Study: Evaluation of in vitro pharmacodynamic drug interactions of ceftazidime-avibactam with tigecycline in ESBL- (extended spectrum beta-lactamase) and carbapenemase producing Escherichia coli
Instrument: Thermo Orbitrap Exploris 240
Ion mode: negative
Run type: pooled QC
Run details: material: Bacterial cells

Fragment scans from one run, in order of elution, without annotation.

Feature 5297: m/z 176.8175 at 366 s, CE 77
[78.9191;38.2  125.0886;0.7  176.8176;100.0]

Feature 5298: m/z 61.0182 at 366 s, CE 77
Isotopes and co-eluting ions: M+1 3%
[54.0543;0.5  61.0182;100.0]

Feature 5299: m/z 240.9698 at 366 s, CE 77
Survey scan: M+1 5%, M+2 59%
[59.0139;100.0  61.9885;6.8  137.9494;1.4]

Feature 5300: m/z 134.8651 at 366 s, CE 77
[72.0269;0.7  76.0080;0.8  97.9100;0.8  134.8656;100.0]

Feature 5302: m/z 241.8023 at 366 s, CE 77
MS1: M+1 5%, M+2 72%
[59.0140;3.1  60.0174;1.6  61.9885;100.0  241.8023;5.2]

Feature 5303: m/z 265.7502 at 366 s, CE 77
[78.9190;22.8  123.9023;100.0  136.1724;4.1  167.8517;46.4  265.7508;23.7]

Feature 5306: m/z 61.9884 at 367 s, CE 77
[45.9935;6.5  61.9885;100.0]

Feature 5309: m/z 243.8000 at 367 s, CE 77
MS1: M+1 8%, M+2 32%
[59.0139;6.4  60.0175;1.7  61.9885;100.0  80.9169;1.1  95.0817;1.1  243.8007;4.9]

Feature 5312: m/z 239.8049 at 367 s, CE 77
[61.9885;100.0  78.9192;2.1  190.2240;1.3  199.1075;1.4  239.8046;3.6]

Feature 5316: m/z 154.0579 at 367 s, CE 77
[47.9995;100.0  105.0509;1.8  154.0575;3.9]

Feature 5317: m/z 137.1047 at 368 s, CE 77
[52.9028;1.2  59.0140;1.9  87.9810;1.1  92.9772;1.8  93.0346;4.1  137.1048;100.0]

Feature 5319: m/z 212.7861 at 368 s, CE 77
[66.0356;1.5  78.9190;100.0  114.9364;13.8  123.9023;5.1  155.9738;2.0  212.7860;30.5]
